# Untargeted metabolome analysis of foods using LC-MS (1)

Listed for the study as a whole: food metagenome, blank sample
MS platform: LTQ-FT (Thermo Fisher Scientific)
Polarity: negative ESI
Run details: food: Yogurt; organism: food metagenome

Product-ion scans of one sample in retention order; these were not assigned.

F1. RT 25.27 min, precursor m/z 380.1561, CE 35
mass/charge:
146.076; 218.074; 263.191; 290.207; 308.215; 362.347
INTENSITY:
127; 54; 97; 139; 954; 1000

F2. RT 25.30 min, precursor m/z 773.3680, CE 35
mass/charge:
685.419; 686.472; 711.460; 729.428; 730.404; 755.381
INTENSITY:
83; 41; 74; 1000; 412; 85

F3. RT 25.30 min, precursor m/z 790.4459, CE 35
mass/charge:
257.216; 385.242; 386.320; 387.335; 403.378; 513.260; 514.292; 531.378; 532.379; 600.499; 644.416; 645.535; 772.506; 773.553
INTENSITY:
116; 48; 153; 47; 103; 108; 51; 1000; 306; 63; 120; 71; 946; 411

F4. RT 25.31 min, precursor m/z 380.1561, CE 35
mass/charge:
145.988; 200.127; 218.166; 263.206; 290.182; 308.254; 362.302
INTENSITY:
148; 49; 58; 80; 170; 1000; 1000

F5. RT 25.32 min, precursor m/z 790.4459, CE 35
mass/charge:
257.130; 258.138; 386.217; 387.415; 403.302; 404.275; 514.298; 531.325; 532.377; 533.320; 645.362; 773.423; 774.599
INTENSITY:
68; 42; 117; 94; 50; 95; 103; 347; 768; 212; 170; 1000; 220

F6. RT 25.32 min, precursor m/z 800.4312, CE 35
mass/charge:
242.189; 356.355; 411.387; 502.399; 548.124; 557.456; 601.664; 676.090; 694.542; 712.125; 729.727; 751.060; 765.451; 782.342
INTENSITY:
154; 233; 44; 1000; 41; 117; 43; 49; 44; 45; 48; 46; 40; 115

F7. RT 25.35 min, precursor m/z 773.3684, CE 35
mass/charge:
685.403; 711.419; 729.400; 755.414
INTENSITY:
98; 105; 1000; 93

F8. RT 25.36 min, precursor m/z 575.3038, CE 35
mass/charge:
487.348; 488.408; 501.357; 513.312; 531.328; 532.310; 545.374
INTENSITY:
138; 41; 40; 45; 1000; 285; 60

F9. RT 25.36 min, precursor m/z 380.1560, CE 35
mass/charge:
146.098; 218.202; 263.160; 290.184; 308.257; 362.193
INTENSITY:
164; 51; 105; 203; 1000; 971

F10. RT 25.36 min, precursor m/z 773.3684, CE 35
mass/charge:
672.454; 685.470; 711.395; 712.530; 729.466; 730.449; 755.435
INTENSITY:
45; 77; 97; 43; 1000; 357; 82

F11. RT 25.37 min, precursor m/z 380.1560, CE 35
mass/charge:
146.062; 147.015; 160.965; 218.226; 263.160; 264.184; 290.152; 291.277; 308.180; 309.153; 362.213; 363.282
INTENSITY:
220; 71; 53; 63; 108; 66; 200; 148; 931; 587; 1000; 643

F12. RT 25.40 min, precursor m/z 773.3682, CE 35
mass/charge:
685.441; 711.487; 729.384; 755.470
INTENSITY:
98; 99; 1000; 87

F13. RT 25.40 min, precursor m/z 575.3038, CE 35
mass/charge:
487.363; 488.472; 501.396; 531.356; 532.353; 545.365
INTENSITY:
145; 46; 41; 1000; 218; 73

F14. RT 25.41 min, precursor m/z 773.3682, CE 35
mass/charge:
685.397; 686.410; 711.422; 712.412; 729.441; 730.419; 755.418; 756.509
INTENSITY:
95; 43; 83; 42; 1000; 440; 95; 52

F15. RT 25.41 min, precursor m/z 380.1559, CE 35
mass/charge:
145.997; 161.030; 200.020; 218.192; 263.154; 290.110; 291.277; 308.208; 309.278; 362.203; 363.288
INTENSITY:
142; 43; 49; 52; 89; 197; 72; 1000; 213; 989; 233

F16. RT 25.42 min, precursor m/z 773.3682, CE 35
mass/charge:
673.555; 686.433; 687.410; 712.473; 713.428; 729.720; 730.456; 731.500; 756.390; 757.416
INTENSITY:
66; 68; 47; 109; 58; 139; 1000; 513; 88; 151

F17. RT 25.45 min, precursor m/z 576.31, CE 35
mass/charge:
487.362; 501.371; 531.332; 532.288; 545.363
INTENSITY:
146; 45; 1000; 256; 72

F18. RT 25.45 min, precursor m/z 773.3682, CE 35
mass/charge:
685.508; 711.442; 729.407; 755.524
INTENSITY:
98; 94; 1000; 102

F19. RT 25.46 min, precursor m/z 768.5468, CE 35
mass/charge:
338.367; 356.357; 380.417; 398.403; 542.544; 726.598; 727.750; 751.594
INTENSITY:
72; 78; 59; 268; 63; 499; 45; 1000

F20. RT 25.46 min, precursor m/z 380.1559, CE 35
mass/charge:
146.018; 161.034; 218.132; 263.147; 290.188; 291.241; 308.161; 309.249; 362.221; 363.181
INTENSITY:
173; 48; 57; 87; 164; 61; 1000; 241; 997; 210

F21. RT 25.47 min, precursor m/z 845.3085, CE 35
mass/charge:
420.302; 427.343; 459.329; 471.305; 489.314; 507.345; 600.263; 618.224; 747.373; 827.309
INTENSITY:
204; 84; 248; 596; 155; 86; 75; 443; 1000; 49

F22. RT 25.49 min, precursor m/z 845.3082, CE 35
mass/charge:
420.417; 427.318; 459.339; 471.346; 489.341; 507.300; 618.292; 747.449
INTENSITY:
208; 74; 222; 580; 117; 72; 412; 1000

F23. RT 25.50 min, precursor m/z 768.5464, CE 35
mass/charge:
338.401; 356.312; 380.300; 398.326; 542.535; 726.668; 751.585; 752.735
INTENSITY:
81; 52; 71; 292; 87; 517; 1000; 77

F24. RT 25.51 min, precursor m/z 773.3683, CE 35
mass/charge:
686.404; 687.441; 712.367; 713.503; 729.592; 730.459; 731.450; 756.471; 757.395
INTENSITY:
59; 55; 86; 58; 102; 1000; 447; 81; 135

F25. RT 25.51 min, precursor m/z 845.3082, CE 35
mass/charge:
420.305; 421.295; 427.347; 459.186; 460.213; 471.293; 472.328; 489.234; 490.456; 507.461; 600.186; 618.259; 619.338; 747.388; 748.396
INTENSITY:
222; 49; 65; 255; 107; 502; 124; 103; 42; 47; 73; 635; 183; 1000; 368

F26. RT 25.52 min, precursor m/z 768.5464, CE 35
mass/charge:
338.324; 356.433; 380.369; 386.446; 398.312; 399.370; 511.393; 542.423; 726.563; 727.562; 751.577; 752.617
INTENSITY:
58; 57; 71; 45; 241; 80; 45; 64; 365; 280; 1000; 558

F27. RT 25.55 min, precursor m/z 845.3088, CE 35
mass/charge:
420.378; 427.475; 459.264; 471.243; 489.264; 507.270; 600.188; 618.372; 747.387
INTENSITY:
216; 84; 317; 522; 138; 57; 81; 414; 1000

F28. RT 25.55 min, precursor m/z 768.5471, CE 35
mass/charge:
338.352; 380.339; 398.358; 726.615; 751.596; 752.561
INTENSITY:
72; 64; 264; 449; 1000; 77

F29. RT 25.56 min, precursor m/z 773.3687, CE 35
mass/charge:
673.300; 686.438; 687.548; 712.446; 713.506; 729.570; 730.450; 731.407; 756.421; 757.393
INTENSITY:
66; 70; 48; 96; 63; 102; 1000; 479; 100; 136

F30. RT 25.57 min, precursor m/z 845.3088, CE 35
mass/charge:
420.261; 421.279; 427.413; 459.219; 460.347; 471.278; 472.276; 489.389; 507.488; 618.244; 619.254; 747.381; 748.358
INTENSITY:
210; 45; 49; 214; 47; 480; 102; 102; 59; 450; 152; 1000; 369

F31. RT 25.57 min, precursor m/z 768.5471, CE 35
mass/charge:
356.342; 380.361; 398.354; 399.406; 542.361; 543.703; 655.617; 726.599; 727.667; 751.618; 752.568; 753.450
INTENSITY:
44; 91; 367; 78; 56; 56; 48; 402; 316; 1000; 677; 41

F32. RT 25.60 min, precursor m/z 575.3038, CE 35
mass/charge:
487.365; 501.435; 513.412; 531.340; 545.410
INTENSITY:
156; 54; 52; 1000; 81

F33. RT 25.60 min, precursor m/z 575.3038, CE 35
mass/charge:
488.384; 502.384; 514.389; 531.638; 532.353; 533.419; 546.386; 558.397
INTENSITY:
120; 49; 47; 175; 1000; 292; 90; 49

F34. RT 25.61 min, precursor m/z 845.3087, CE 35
mass/charge:
420.408; 421.359; 427.364; 459.248; 460.305; 471.306; 472.362; 489.304; 507.297; 600.202; 618.278; 619.320; 747.417; 748.385
INTENSITY:
199; 69; 61; 227; 73; 565; 159; 108; 65; 73; 543; 196; 1000; 443

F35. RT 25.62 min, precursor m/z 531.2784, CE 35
mass/charge:
457.411; 469.390; 487.440; 501.445; 513.398
INTENSITY:
68; 64; 1000; 141; 80

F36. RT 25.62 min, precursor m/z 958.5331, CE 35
mass/charge:
750.458; 768.559; 785.578; 794.205; 812.482; 866.564; 884.600; 896.572; 910.523; 914.661; 916.536; 922.679; 923.749; 928.546; 940.506; 941.604
INTENSITY:
49; 44; 43; 41; 172; 276; 55; 396; 307; 1000; 134; 52; 49; 267; 782; 154

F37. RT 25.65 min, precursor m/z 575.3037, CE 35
mass/charge:
487.326; 501.310; 513.332; 531.300; 545.358
INTENSITY:
168; 51; 47; 1000; 73

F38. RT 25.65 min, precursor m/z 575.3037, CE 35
mass/charge:
488.379; 489.336; 502.335; 514.392; 531.469; 532.362; 533.332; 546.350
INTENSITY:
122; 46; 51; 43; 129; 1000; 351; 69

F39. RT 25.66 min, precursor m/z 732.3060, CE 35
mass/charge:
369.333; 467.362; 696.458; 714.295
INTENSITY:
48; 87; 44; 1000

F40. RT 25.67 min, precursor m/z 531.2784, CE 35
mass/charge:
457.299; 469.395; 487.402; 501.420; 513.247
INTENSITY:
111; 73; 1000; 227; 111
